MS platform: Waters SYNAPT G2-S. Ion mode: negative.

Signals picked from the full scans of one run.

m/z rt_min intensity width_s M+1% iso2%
602.301 9.62 2.2e3 3 - -
855.411 9.62 7.4e2 19 - -
478.198 9.62 7.1e2 4 - -
893.530 9.62 6.7e2 5 - -
787.385 9.62 5.5e2 13 - -
794.496 9.62 5.3e2 6 - -
793.494 9.62 4.6e2 17 - -
842.553 9.62 4.5e2 18 - -
506.285 9.63 8.5e2 6 - -
535.301 9.63 7.7e2 9 - -
844.413 9.63 6.3e2 21 - -
379.213 9.63 5.3e2 14 - -
721.354 9.65 3.1e3 13 40 -
844.512 9.65 3.0e3 4 50 21
704.245 9.65 1.6e3 3 - -
459.230 9.65 1.4e3 9 - -
776.379 9.65 1.3e3 3 - -
796.510 9.65 1.3e3 5 - -
838.551 9.65 9.7e2 12 - -
611.319 9.65 9.1e2 9 - -
112.986 9.65 8.6e2 20 - -
783.390 9.65 5.5e2 23 - -
881.598 9.65 4.2e2 20 - -
608.319 9.67 3.4e3 4 - -
641.301 9.67 3.2e3 5 - -
319.229 9.67 2.7e3 8 18 -
868.512 9.67 1.7e3 5 - -
817.502 9.67 1.1e3 9 - -
433.235 9.67 8.8e2 7 - -
349.205 9.67 6.7e2 9 - -
863.558 9.67 6.1e2 12 - -
823.386 9.67 5.8e2 10 - -
981.514 9.67 5.6e2 19 - -
522.282 9.68 3.0e3 8 27 -
414.268 9.68 1.4e3 7 - -
321.208 9.68 1.0e3 9 - -
658.328 9.68 9.7e2 14 - -
728.242 9.68 9.0e2 10 - -
650.330 9.68 8.1e2 6 - -
505.272 9.68 7.1e2 14 - -
905.496 9.68 4.4e2 12 - -
1028.513 9.68 3.7e2 7 - -
664.344 9.70 2.2e3 6 - -
343.227 9.70 1.3e3 6 - -
429.300 9.70 1.2e3 6 - -
741.381 9.70 8.3e2 11 - -
841.432 9.70 6.5e2 7 - -
431.116 9.70 5.7e2 17 - -
280.621 9.70 5.2e2 16 - -
898.574 9.70 4.9e2 7 - -
602.299 9.73 2.0e3 5 - -
433.214 9.73 1.8e3 7 - -
711.368 9.73 1.3e3 7 44 -
727.364 9.73 1.0e3 17 - -
467.298 9.73 1.0e3 10 - -
833.405 9.73 1.0e3 8 42 -
564.293 9.73 7.7e2 10 - -
774.502 9.73 7.3e2 18 - -
872.488 9.73 7.0e2 10 - -
797.403 9.73 5.0e2 19 - -
871.543 9.75 7.3e2 8 - -
536.373 9.75 5.6e2 10 - -
617.302 9.76 1.6e3 8 42 -
538.293 9.76 1.1e3 8 - -
740.367 9.76 1.1e3 15 - -
765.383 9.76 9.7e2 9 - -
939.505 9.76 5.3e2 29 - -
626.216 9.78 3.3e3 3 - -
329.247 9.78 2.4e3 5 - -
835.533 9.78 1.9e3 5 - -
809.404 9.78 1.8e3 12 44 -
594.276 9.78 1.7e3 8 - -
578.304 9.78 1.4e3 7 - -
493.260 9.78 1.2e3 9 - -
627.349 9.78 7.6e2 28 - -
787.382 9.78 6.5e2 5 58 -
579.296 9.78 6.4e2 8 - -
747.369 9.78 6.3e2 10 - -
837.402 9.78 5.3e2 14 - -
860.437 9.78 4.9e2 9 - -
774.546 9.78 4.8e2 8 - -
844.521 9.80 1.0e3 25 - -
403.203 9.80 7.7e2 12 - -
818.506 9.80 6.6e2 21 - -
932.511 9.80 6.0e2 25 - -
772.392 9.80 5.9e2 25 - -
815.539 9.80 4.8e2 10 - -
632.316 9.82 3.4e3 4 - -
739.364 9.82 2.4e3 14 - -
338.195 9.82 2.4e3 4 - -
501.097 9.82 2.2e3 5 27 -
370.132 9.82 1.3e3 4 - -
505.257 9.82 1.1e3 5 - -
862.555 9.82 8.0e2 14 - -
604.325 9.82 5.6e2 15 - -
735.369 9.82 4.7e2 16 - -
839.411 9.82 4.3e2 4 - -
377.197 9.82 3.7e2 4 - -
233.155 9.83 3.1e3 4 - -
769.374 9.83 2.7e3 12 48 -
653.299 9.83 2.0e3 8 38 -
949.517 9.83 1.6e3 32 - -
848.473 9.83 1.0e3 13 - -
699.335 9.83 7.5e2 11 - -
823.384 9.83 5.1e2 6 - -
688.546 9.83 4.2e2 29 - -
777.544 9.85 3.0e3 69 - -
584.318 9.85 1.6e3 4 - -
567.286 9.85 1.6e3 7 - -
757.374 9.85 7.0e2 25 - -
919.546 9.85 7.0e2 27 - -
902.423 9.85 6.8e2 24 - -
943.475 9.85 6.1e2 22 - -
241.012 9.85 5.9e2 9 - -
258.587 9.85 5.4e2 21 - -
391.124 9.85 5.4e2 14 - -
256.847 9.85 4.4e2 8 - -
539.158 9.85 3.6e2 8 - -
739.235 9.87 3.3e3 9 46 -
737.385 9.87 9.1e2 9 - -
913.503 9.87 8.5e2 8 49 -
277.216 9.87 7.2e2 4 - -
315.048 9.87 6.6e2 11 - -
926.508 9.87 6.2e2 28 - -
665.348 9.87 6.0e2 11 - -
859.422 9.87 5.0e2 13 - -
425.256 9.88 2.3e3 7 27 -
951.527 9.88 1.4e3 32 - -
560.298 9.88 7.8e2 8 - -
735.292 9.88 7.1e2 9 - -
841.499 9.88 7.1e2 20 - -
711.333 9.88 7.0e2 9 - -
905.492 9.88 6.5e2 15 - -
795.389 9.88 6.3e2 30 - -
811.418 9.88 6.2e2 8 - -
942.475 9.88 5.0e2 8 - -
353.215 9.88 3.9e2 8 - -
803.279 9.88 3.9e2 6 - -
676.344 9.91 1.2e3 7 51 -
965.519 9.91 9.3e2 46 - -
927.518 9.91 8.4e2 15 - -
898.572 9.91 6.2e2 14 - -
634.302 9.91 4.6e2 8 - -
697.248 9.91 4.2e2 6 - -
860.430 9.93 9.2e2 49 - -
704.342 9.93 5.6e2 8 - -
407.187 9.93 4.9e2 9 - -
793.496 9.93 4.4e2 19 - -
192.082 9.93 4.4e2 13 - -
892.484 9.93 4.0e2 11 - -
600.439 9.93 4.0e2 7 - -
227.128 9.93 3.7e2 11 - -
900.501 9.95 2.0e3 15 22 -
492.308 9.95 1.9e3 4 - -
836.542 9.95 8.9e2 13 - -
1086.769 9.95 6.2e2 17 - -
953.486 9.95 5.8e2 7 - -
1025.482 9.95 5.0e2 16 - -
901.559 9.95 4.6e2 15 - -
751.535 9.95 3.9e2 11 - -
887.451 9.95 3.7e2 17 - -
552.328 9.96 2.7e3 5 34 -
469.282 9.96 1.4e3 6 - -
658.332 9.96 1.1e3 4 - -
1110.771 9.96 1.0e3 12 75 -
648.313 9.96 6.8e2 7 - -
898.544 9.96 6.8e2 12 - -
510.283 9.96 6.7e2 8 - -
580.315 9.96 5.2e2 7 - -
928.528 9.96 4.6e2 7 - -
893.465 9.96 3.9e2 14 - -
118.927 9.96 3.8e2 14 - -
489.276 9.98 3.1e3 11 33 -
321.210 9.98 1.7e3 41 - -
742.386 9.98 6.4e2 25 - -
899.473 9.98 6.3e2 8 - -
513.309 9.98 5.7e2 8 - -
935.472 9.98 4.6e2 11 - -
805.411 9.98 4.3e2 17 - -
608.316 10.00 2.0e3 6 31 -
951.536 10.00 1.3e3 14 - -
625.333 10.00 9.6e2 11 47 -
848.459 10.00 8.0e2 8 - -
681.324 10.00 7.1e2 17 - -
1097.757 10.00 7.0e2 19 - -
781.409 10.00 6.4e2 30 - -
185.074 10.00 5.5e2 28 - -
964.504 10.00 4.5e2 19 - -
904.485 10.00 4.0e2 12 - -
1088.779 10.00 4.0e2 7 - -
950.518 10.02 2.4e3 45 - -
709.354 10.02 2.2e3 8 36 -
779.396 10.02 1.5e3 16 - -
690.360 10.02 1.1e3 6 34 -
765.341 10.02 8.7e2 4 - -
507.285 10.02 5.6e2 7 - -
730.536 10.02 4.1e2 16 - -
141.924 10.02 3.8e2 15 - -
373.202 10.03 2.0e3 16 23 -
864.571 10.03 2.0e3 65 60 -
